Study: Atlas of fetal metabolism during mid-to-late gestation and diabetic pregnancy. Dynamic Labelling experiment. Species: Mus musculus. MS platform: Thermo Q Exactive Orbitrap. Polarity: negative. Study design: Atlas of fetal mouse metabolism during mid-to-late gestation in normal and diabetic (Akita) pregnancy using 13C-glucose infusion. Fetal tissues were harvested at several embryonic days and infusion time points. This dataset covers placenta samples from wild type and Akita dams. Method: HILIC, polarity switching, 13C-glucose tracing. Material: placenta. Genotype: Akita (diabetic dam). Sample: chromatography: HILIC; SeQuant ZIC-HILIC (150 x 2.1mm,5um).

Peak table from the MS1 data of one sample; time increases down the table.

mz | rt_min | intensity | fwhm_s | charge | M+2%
304.5404 | 10.34 | 5.4e4 | 14 | - | -
220.5037 | 10.34 | 4.6e4 | 14 | - | -
303.0353 | 10.34 | 4.4e4 | 14 | - | -
670.0131 | 10.34 | 4.4e4 | 14 | - | -
362.0495 | 10.34 | 4.0e4 | 17 | - | -
989.3175 | 10.34 | 2.9e4 | 24 | - | -
114.9348 | 10.34 | 1.6e4 | 381 | - | -
136.9350 | 10.34 | 1.5e4 | 28 | - | -
260.1283 | 10.34 | 1.0e4 | 28 | - | -
329.8948 | 10.34 | 9.4e3 | 24 | - | -
85.0281 | 10.40 | 1.7e5 | 31 | - | -
504.9414 | 10.40 | 1.7e5 | 14 | - | -
526.9228 | 10.40 | 1.0e5 | 14 | - | -
290.9667 | 10.40 | 5.6e4 | 14 | - | -
548.9047 | 10.40 | 4.4e4 | 14 | - | -
463.9970 | 10.40 | 3.7e4 | 14 | - | -
231.9909 | 10.40 | 3.2e4 | 38 | - | -
86.0314 | 10.40 | 2.8e4 | 24 | - | -
323.0274 | 10.40 | 2.1e4 | 14 | - | -
281.1497 | 10.40 | 8.6e3 | 28 | - | -
189.0394 | 10.46 | 2.0e4 | 14 | - | -
246.9907 | 10.46 | 1.9e4 | 27 | - | -
280.8813 | 10.46 | 1.0e4 | 28 | - | -
124.0059 | 10.51 | 8.7e4 | 45 | - | -
356.3858 | 10.57 | 8.0e4 | 10 | - | -
304.0599 | 10.57 | 5.0e4 | 17 | - | -
162.8920 | 10.57 | 5.0e4 | 37 | - | -
160.8911 | 10.57 | 4.2e4 | 34 | - | -
159.8925 | 10.57 | 3.4e4 | 31 | - | -
156.8933 | 10.57 | 3.4e4 | 34 | - | -
236.8691 | 10.57 | 2.5e4 | 44 | - | -
158.8916 | 10.57 | 1.7e4 | 34 | - | -
198.9987 | 10.57 | 1.4e4 | 502 | - | -
174.0659 | 10.57 | 1.2e4 | 58 | - | -
191.0924 | 10.57 | 9.2e3 | 41 | - | -
213.0004 | 10.63 | 1.9e5 | 14 | - | -
147.0284 | 10.63 | 1.2e5 | 20 | - | -
293.9961 | 10.63 | 8.9e4 | 14 | - | -
340.9464 | 10.63 | 7.0e4 | 14 | - | -
230.9852 | 10.63 | 6.9e4 | 17 | - | -
